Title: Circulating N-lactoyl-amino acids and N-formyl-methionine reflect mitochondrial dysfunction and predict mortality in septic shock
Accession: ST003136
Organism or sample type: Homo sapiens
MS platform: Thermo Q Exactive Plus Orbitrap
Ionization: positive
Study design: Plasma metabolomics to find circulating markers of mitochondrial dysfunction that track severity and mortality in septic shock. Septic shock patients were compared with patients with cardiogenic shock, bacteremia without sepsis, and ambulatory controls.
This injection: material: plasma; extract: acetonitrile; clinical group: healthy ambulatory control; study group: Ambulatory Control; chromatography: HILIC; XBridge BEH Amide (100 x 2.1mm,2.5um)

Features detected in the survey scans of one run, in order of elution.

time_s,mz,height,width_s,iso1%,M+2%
370,187.016,2.0e5,24,-,-
370,892.919,1.8e5,15,-,-
370,350.782,1.8e5,7,-,-
371,785.479,9.1e5,10,-,-
371,949.485,5.1e5,7,153,-
371,636.946,2.1e5,10,-,-
371,597.511,1.9e5,7,-,-
373,838.462,8.0e5,17,-,-
373,896.503,5.6e5,8,-,-
373,802.519,4.8e5,7,-,-
373,984.925,4.2e5,18,-,-
373,973.446,3.9e5,11,-,-
373,556.008,3.0e5,9,-,-
373,451.906,2.6e5,17,-,-
373,768.939,2.4e5,21,-,-
373,96.329,1.7e5,7,-,-
374,756.458,9.4e5,9,-,-
374,592.452,9.2e5,17,-,-
374,674.456,9.1e5,15,-,-
374,960.965,9.0e5,10,-,-
374,826.481,8.8e5,10,65,-
374,797.460,8.8e5,9,-,-
374,932.443,8.7e5,3,-,-
374,867.482,8.5e5,9,-,-
374,978.004,8.3e5,7,-,-
374,814.500,8.2e5,8,-,-
374,187.007,7.5e5,34,-,-
374,727.938,7.5e5,24,-,-
374,884.020,7.3e5,8,-,-
374,761.519,7.0e5,5,-,-
374,622.976,7.0e5,32,-,-
374,84.556,6.7e5,7,-,-
374,950.961,6.6e5,10,-,-
374,602.922,6.6e5,20,-,-
374,679.515,6.4e5,5,-,-
374,720.517,6.3e5,8,-,-
374,469.448,5.6e5,16,-,-
374,850.442,5.5e5,17,62,-
374,908.483,5.5e5,8,-,-
374,251.983,5.1e5,32,-,-
